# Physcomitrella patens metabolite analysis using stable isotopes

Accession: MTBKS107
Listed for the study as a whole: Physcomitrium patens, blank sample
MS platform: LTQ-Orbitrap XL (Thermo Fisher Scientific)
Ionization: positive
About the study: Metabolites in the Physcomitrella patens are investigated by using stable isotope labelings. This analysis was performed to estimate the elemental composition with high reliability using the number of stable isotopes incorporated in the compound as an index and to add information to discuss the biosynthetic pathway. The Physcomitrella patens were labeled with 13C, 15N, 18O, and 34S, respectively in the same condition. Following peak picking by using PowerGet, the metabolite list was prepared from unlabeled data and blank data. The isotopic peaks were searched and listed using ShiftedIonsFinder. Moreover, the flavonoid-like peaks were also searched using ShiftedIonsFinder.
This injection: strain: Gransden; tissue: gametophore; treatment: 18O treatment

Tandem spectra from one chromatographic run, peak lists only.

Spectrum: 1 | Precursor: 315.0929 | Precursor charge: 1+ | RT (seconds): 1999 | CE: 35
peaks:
151.0450, 4; 170.9653, 3; 183.0139, 3; 211.2636, 2; 219.1523, 7; 221.0375, 3; 223.1120, 15; 227.1310, 5
240.0727, 2; 241.3015, 10; 242.9921, 4; 251.2358, 9; 255.7130, 4; 258.2172, 2; 265.2756, 11; 269.1084, 26
269.9001, 3; 271.1125, 5; 273.9902, 28; 279.2525, 7; 281.2819, 3; 283.0479, 4; 286.9884, 12; 297.0547, 100
299.0644, 4; 306.0063, 2

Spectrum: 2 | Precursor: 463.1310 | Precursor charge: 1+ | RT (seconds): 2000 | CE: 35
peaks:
133.1622, 5; 167.1880, 4; 169.1635, 3; 185.2097, 17; 193.9798, 5; 207.1929, 6; 208.1849, 3; 219.1476, 7
225.9041, 3; 227.1671, 6; 281.1824, 6; 296.8165, 4; 308.1709, 4; 315.0227, 3; 325.2217, 4; 327.3899, 4
337.3380, 11; 343.7236, 3; 345.2303, 3; 371.0459, 20; 373.1766, 3; 382.3708, 3; 399.1787, 9; 403.0725, 30
407.3357, 6; 414.9853, 3; 416.8059, 4; 421.3973, 12; 422.1017, 11; 427.0841, 17; 428.1465, 6; 428.9100, 8
444.4976, 23; 445.1911, 100; 446.1082, 13; 453.8020, 14

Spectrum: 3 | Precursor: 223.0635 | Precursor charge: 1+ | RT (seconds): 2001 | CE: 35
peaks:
183.0156, 4; 207.0559, 100; 208.1321, 21; 209.0816, 8

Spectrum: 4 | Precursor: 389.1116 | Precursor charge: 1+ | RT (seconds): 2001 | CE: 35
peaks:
133.1018, 5; 149.0288, 11; 171.1192, 5; 223.1299, 8; 281.1008, 5; 296.9259, 100; 347.8974, 2; 353.0520, 3
370.4347, 3; 371.0508, 15; 372.2198, 2

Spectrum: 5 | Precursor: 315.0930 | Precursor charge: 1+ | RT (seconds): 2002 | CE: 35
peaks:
137.1808, 3; 177.0789, 5; 201.8727, 2; 202.9909, 2; 223.1200, 10; 227.2036, 2; 238.9710, 5; 243.2698, 2
252.0343, 3; 255.1146, 7; 257.1492, 4; 269.1988, 5; 273.8040, 29; 279.2829, 5; 287.3420, 3; 293.8467, 3
296.9759, 100; 297.8440, 5; 300.2924, 3; 302.9767, 3; 306.1885, 2

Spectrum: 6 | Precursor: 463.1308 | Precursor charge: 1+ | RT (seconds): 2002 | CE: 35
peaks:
149.1319, 9; 169.8172, 3; 209.0953, 3; 210.9321, 4; 219.2427, 2; 223.1992, 11; 238.2174, 3; 281.2318, 5
297.0407, 4; 301.3221, 3; 303.1783, 6; 332.2624, 4; 346.3471, 4; 351.1142, 2; 370.9648, 13; 379.2162, 4
381.1664, 4; 389.7345, 8; 403.0479, 5; 403.9803, 2; 404.6767, 2; 415.0030, 3; 417.2011, 7; 421.7960, 47
428.9848, 4; 434.8697, 4; 439.1589, 3; 439.8187, 7; 442.2159, 4; 444.2986, 11; 444.9409, 100; 445.9308, 6
447.7120, 4; 451.8220, 3; 453.3421, 5; 454.4030, 3

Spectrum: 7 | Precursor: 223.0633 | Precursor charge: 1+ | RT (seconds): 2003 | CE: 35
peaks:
183.0224, 4; 207.0650, 100; 208.0709, 20; 209.0256, 9

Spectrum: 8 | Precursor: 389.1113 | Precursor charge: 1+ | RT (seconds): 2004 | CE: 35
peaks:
133.0237, 2; 149.1065, 10; 166.8203, 6; 223.0070, 8; 281.1883, 4; 296.9598, 100; 324.9440, 4; 326.0895, 2
347.8522, 4; 352.9510, 3; 370.3180, 3; 371.1189, 20

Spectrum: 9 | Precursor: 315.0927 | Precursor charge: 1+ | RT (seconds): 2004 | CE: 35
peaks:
137.1397, 3; 178.1519, 3; 187.1630, 5; 223.0103, 6; 231.2068, 5; 251.2451, 4; 267.9899, 4; 270.0181, 3
273.0836, 4; 273.8215, 13; 276.1729, 4; 279.0209, 4; 281.0775, 3; 287.2285, 5; 292.1400, 2; 294.8972, 8
297.0590, 100; 299.0034, 8; 302.8943, 4; 306.2139, 3

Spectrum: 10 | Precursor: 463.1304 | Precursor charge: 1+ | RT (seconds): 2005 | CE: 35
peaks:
149.0777, 3; 151.0635, 3; 174.0614, 3; 180.1920, 3; 207.0639, 3; 208.8235, 7; 223.0780, 12; 244.8309, 3
291.1913, 3; 296.9411, 6; 320.0115, 6; 328.2566, 5; 334.3400, 4; 335.2601, 3; 350.2805, 6; 371.0940, 13
380.9931, 11; 381.9051, 4; 393.3781, 3; 394.9194, 4; 399.8938, 3; 406.9482, 7; 410.3922, 4; 418.4319, 3
421.6860, 35; 427.2757, 14; 429.1782, 4; 436.8435, 3; 440.4891, 6; 442.7679, 7; 444.4219, 19; 445.1773, 100
446.0820, 8; 449.2816, 4; 454.2087, 3; 460.4163, 4

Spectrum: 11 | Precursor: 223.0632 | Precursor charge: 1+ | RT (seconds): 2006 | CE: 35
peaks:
183.0569, 4; 207.0924, 100; 208.1407, 19; 209.0570, 9

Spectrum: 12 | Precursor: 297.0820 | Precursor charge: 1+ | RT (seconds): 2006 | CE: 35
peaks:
281.1059, 100

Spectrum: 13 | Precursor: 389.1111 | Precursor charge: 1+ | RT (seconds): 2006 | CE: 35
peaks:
133.0668, 2; 149.0786, 10; 167.0377, 6; 223.1653, 5; 255.0046, 2; 281.2341, 4; 296.9427, 100; 325.1726, 5
326.0459, 2; 370.9645, 19

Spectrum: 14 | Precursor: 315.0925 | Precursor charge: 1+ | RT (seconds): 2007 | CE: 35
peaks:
177.0845, 6; 179.1896, 4; 211.2112, 3; 218.0424, 3; 222.9426, 7; 228.2381, 3; 251.0310, 3; 253.9441, 3
255.2031, 6; 269.2906, 5; 271.3015, 2; 272.1842, 3; 273.9042, 18; 278.8345, 5; 285.2962, 4; 287.0631, 7
296.9252, 100; 298.3422, 2; 306.0223, 3

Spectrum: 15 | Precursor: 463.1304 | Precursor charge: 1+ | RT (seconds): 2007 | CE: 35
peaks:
168.8570, 3; 207.2031, 3; 209.1894, 2; 210.8639, 3; 223.1037, 12; 238.8309, 3; 264.8589, 4; 267.1807, 2
269.7695, 3; 297.0617, 18; 341.8661, 4; 362.1943, 3; 363.2626, 4; 364.1694, 5; 370.4280, 7; 371.1196, 20
382.2218, 6; 388.8151, 4; 389.9541, 6; 391.1849, 3; 392.9983, 7; 401.3487, 2; 405.1795, 3; 417.9883, 7
420.4916, 3; 421.8627, 24; 425.1122, 4; 426.7804, 4; 428.9774, 4; 430.7104, 4; 435.3543, 3; 439.5002, 12
442.6972, 4; 445.0258, 100; 446.2495, 3; 454.0839, 3

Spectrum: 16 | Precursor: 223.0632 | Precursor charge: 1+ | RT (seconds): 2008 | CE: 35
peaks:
183.0140, 4; 207.0601, 100; 208.1291, 20; 209.0729, 9

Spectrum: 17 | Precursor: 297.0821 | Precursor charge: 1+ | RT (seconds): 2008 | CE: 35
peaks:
281.0844, 100

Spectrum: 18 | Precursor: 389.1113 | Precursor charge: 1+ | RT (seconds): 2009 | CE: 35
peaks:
133.1322, 3; 149.0685, 13; 166.8550, 8; 223.0464, 4; 281.1589, 2; 297.0101, 100; 325.0805, 6; 325.9864, 2
343.0219, 2; 371.1313, 17; 372.2296, 3

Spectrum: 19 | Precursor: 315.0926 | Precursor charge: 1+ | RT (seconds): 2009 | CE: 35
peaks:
197.2139, 3; 213.7770, 2; 216.8741, 3; 223.0443, 9; 229.1397, 6; 269.3033, 12; 273.1665, 4; 274.0008, 12
279.2247, 11; 286.3172, 2; 297.0371, 100; 298.3716, 5; 306.1570, 5

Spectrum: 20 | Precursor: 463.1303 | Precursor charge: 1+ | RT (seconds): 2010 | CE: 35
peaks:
149.0432, 7; 165.1096, 3; 195.1558, 7; 207.0360, 11; 207.9330, 3; 208.8881, 3; 267.3364, 13; 271.1622, 6
281.0096, 6; 283.0988, 11; 284.9461, 4; 297.1793, 10; 299.0011, 3; 309.1895, 6; 315.3580, 5; 330.8607, 3
359.3327, 3; 371.1142, 7; 375.1586, 8; 377.1882, 9; 378.3760, 3; 384.2887, 3; 395.3701, 5; 398.2015, 4
400.2093, 22; 417.4185, 4; 419.7969, 6; 422.3451, 26; 427.3638, 10; 428.8797, 4; 434.9038, 10; 439.2947, 7
443.5116, 19; 444.8638, 100; 446.1719, 10; 453.8800, 17

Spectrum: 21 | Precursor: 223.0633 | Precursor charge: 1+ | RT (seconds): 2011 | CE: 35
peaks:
182.9823, 3; 207.1097, 100; 208.1336, 18; 209.0664, 8

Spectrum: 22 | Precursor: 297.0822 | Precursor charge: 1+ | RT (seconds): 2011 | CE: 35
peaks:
281.0757, 100

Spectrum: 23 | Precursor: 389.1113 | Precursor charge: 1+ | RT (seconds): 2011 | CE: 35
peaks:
149.1246, 9; 166.9250, 6; 223.1439, 6; 281.1039, 2; 296.9071, 100; 325.2225, 4; 343.1468, 2; 370.9622, 20

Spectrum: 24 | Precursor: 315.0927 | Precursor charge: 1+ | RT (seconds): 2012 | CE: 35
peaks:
94.9104, 3; 153.1834, 3; 217.2075, 4; 219.1993, 3; 223.1121, 6; 227.0526, 7; 241.2586, 4; 248.2642, 2
255.3001, 3; 261.0479, 2; 269.1924, 9; 270.9069, 3; 272.1266, 9; 274.3147, 5; 279.1974, 2; 282.9084, 4
287.3235, 3; 291.7132, 3; 294.3457, 5; 297.0844, 100; 298.1321, 9; 304.6995, 3; 306.3275, 5

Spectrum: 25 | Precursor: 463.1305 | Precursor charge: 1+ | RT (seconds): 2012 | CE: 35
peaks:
148.8634, 6; 156.9371, 3; 207.0248, 3; 209.0252, 3; 223.1257, 3; 270.2041, 2; 281.2953, 4; 283.9123, 4
297.2125, 3; 299.0090, 4; 335.9713, 4; 371.0846, 18; 376.2622, 4; 390.1196, 2; 399.1581, 4; 403.4497, 4
405.2652, 10; 417.3633, 8; 419.3431, 4; 421.7109, 22; 422.3787, 8; 426.7427, 8; 429.2471, 4; 439.5310, 5
442.2578, 12; 444.3733, 14; 445.1213, 100; 445.9937, 4

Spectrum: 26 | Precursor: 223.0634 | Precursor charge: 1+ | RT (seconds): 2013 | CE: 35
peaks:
182.9765, 4; 207.1014, 100; 208.1163, 20; 209.0968, 8

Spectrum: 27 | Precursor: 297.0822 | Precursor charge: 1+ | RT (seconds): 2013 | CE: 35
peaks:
281.0683, 100

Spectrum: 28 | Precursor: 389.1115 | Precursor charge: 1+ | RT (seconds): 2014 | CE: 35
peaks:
149.0858, 12; 166.9144, 7; 223.0767, 8; 281.1256, 4; 297.0048, 100; 325.0698, 3; 342.9214, 2; 352.9937, 3
371.1870, 17

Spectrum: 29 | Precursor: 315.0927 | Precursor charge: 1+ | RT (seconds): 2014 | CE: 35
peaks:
97.0472, 3; 109.1275, 3; 159.0535, 2; 183.1729, 4; 187.1090, 3; 195.0773, 2; 223.0782, 17; 227.2555, 5
231.1940, 2; 237.2697, 2; 265.7411, 4; 273.7996, 46; 279.0925, 3; 283.1834, 9; 284.0116, 2; 287.2824, 10
291.7509, 15; 294.6989, 6; 295.7067, 6; 296.9848, 100; 298.0682, 4; 298.9084, 3; 305.3008, 5

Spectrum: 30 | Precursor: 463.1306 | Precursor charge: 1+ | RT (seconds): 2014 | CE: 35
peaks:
215.0595, 4; 224.8410, 3; 281.0572, 8; 296.9579, 10; 307.3065, 3; 331.8445, 4; 341.1100, 4; 347.3303, 2
370.9655, 20; 373.4515, 5; 380.9250, 4; 381.9727, 6; 389.3765, 6; 417.1621, 16; 419.0561, 4; 421.9852, 31
425.0544, 3; 426.1463, 4; 427.0906, 15; 428.9377, 9; 438.8057, 5; 442.2679, 11; 442.8841, 4; 444.9622, 100
446.0210, 9; 447.9430, 3

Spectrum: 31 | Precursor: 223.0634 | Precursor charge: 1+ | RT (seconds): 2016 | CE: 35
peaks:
182.9732, 4; 207.0723, 100; 208.1270, 20; 209.0641, 8; 210.1075, 2

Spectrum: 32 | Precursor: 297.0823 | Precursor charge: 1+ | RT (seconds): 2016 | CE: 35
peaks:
281.0566, 100

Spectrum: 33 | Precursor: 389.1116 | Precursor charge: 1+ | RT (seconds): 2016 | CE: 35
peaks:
149.1033, 12; 166.9104, 8; 223.1284, 3; 281.0831, 6; 296.9703, 100; 347.9250, 2; 365.4296, 3; 370.3878, 5
371.0735, 20

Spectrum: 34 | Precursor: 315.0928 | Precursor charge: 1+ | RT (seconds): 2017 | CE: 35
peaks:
115.0610, 4; 149.1563, 4; 161.1843, 2; 179.1365, 2; 197.1776, 3; 213.2359, 2; 223.1830, 15; 251.3074, 4
255.1618, 5; 267.2616, 2; 268.9217, 5; 270.2696, 3; 270.9918, 2; 272.9273, 10; 274.0075, 31; 279.2751, 4
285.2738, 2; 293.8336, 3; 294.6941, 4; 296.9007, 100; 297.8221, 7; 299.0449, 4; 303.3107, 2; 305.8333, 11

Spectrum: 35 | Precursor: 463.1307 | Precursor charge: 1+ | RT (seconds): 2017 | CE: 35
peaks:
149.1767, 6; 191.9040, 3; 193.2247, 5; 195.0205, 3; 219.0601, 2; 223.2305, 5; 236.1215, 3; 245.0271, 3
249.1189, 3; 282.9679, 3; 286.1723, 3; 297.0310, 10; 322.9298, 7; 335.0042, 2; 340.4190, 3; 349.7168, 6
352.4059, 3; 365.2186, 4; 371.1657, 19; 381.2315, 2; 399.2585, 9; 400.1969, 6; 417.4163, 4; 419.0784, 7
421.6715, 19; 422.3627, 12; 427.1888, 6; 427.8565, 3; 431.2631, 3; 439.4608, 16; 444.9127, 100; 445.7906, 7
454.1263, 6

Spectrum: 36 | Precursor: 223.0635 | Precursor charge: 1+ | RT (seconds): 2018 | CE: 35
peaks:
182.9198, 4; 207.0321, 100; 208.0946, 21; 209.0827, 9

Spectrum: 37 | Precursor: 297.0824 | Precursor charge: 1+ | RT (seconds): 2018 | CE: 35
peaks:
281.1204, 100

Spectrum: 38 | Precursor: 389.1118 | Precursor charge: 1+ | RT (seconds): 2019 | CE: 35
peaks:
149.1824, 10; 166.8603, 8; 223.1281, 5; 280.9375, 3; 297.0237, 100; 325.2123, 2; 371.0971, 21

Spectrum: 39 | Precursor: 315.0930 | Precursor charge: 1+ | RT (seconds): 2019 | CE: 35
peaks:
156.0314, 3; 187.0299, 6; 223.0359, 4; 226.0126, 2; 233.2168, 4; 234.0821, 2; 237.0062, 4; 257.2679, 3
261.3176, 3; 269.1249, 5; 273.1572, 13; 274.0127, 23; 279.2508, 12; 287.2255, 5; 291.0177, 3; 295.2708, 4
297.0014, 100; 298.0816, 9; 305.9941, 5; 306.7992, 7; 308.0151, 2

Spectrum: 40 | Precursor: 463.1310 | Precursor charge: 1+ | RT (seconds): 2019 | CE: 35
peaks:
166.8475, 2; 171.0487, 3; 195.0295, 2; 209.0983, 3; 216.1319, 4; 222.9820, 2; 229.8294, 6; 251.1292, 6
282.7867, 8; 296.8238, 3; 303.0024, 2; 314.2941, 3; 342.8969, 3; 363.4135, 5; 365.1204, 2; 370.7034, 11
374.1267, 4; 377.9186, 4; 400.7815, 7; 417.0553, 13; 420.4604, 6; 421.6913, 26; 422.3706, 15; 425.5136, 8
427.2408, 13; 429.1219, 11; 439.4755, 5; 444.9574, 100; 445.8529, 4; 447.0980, 3
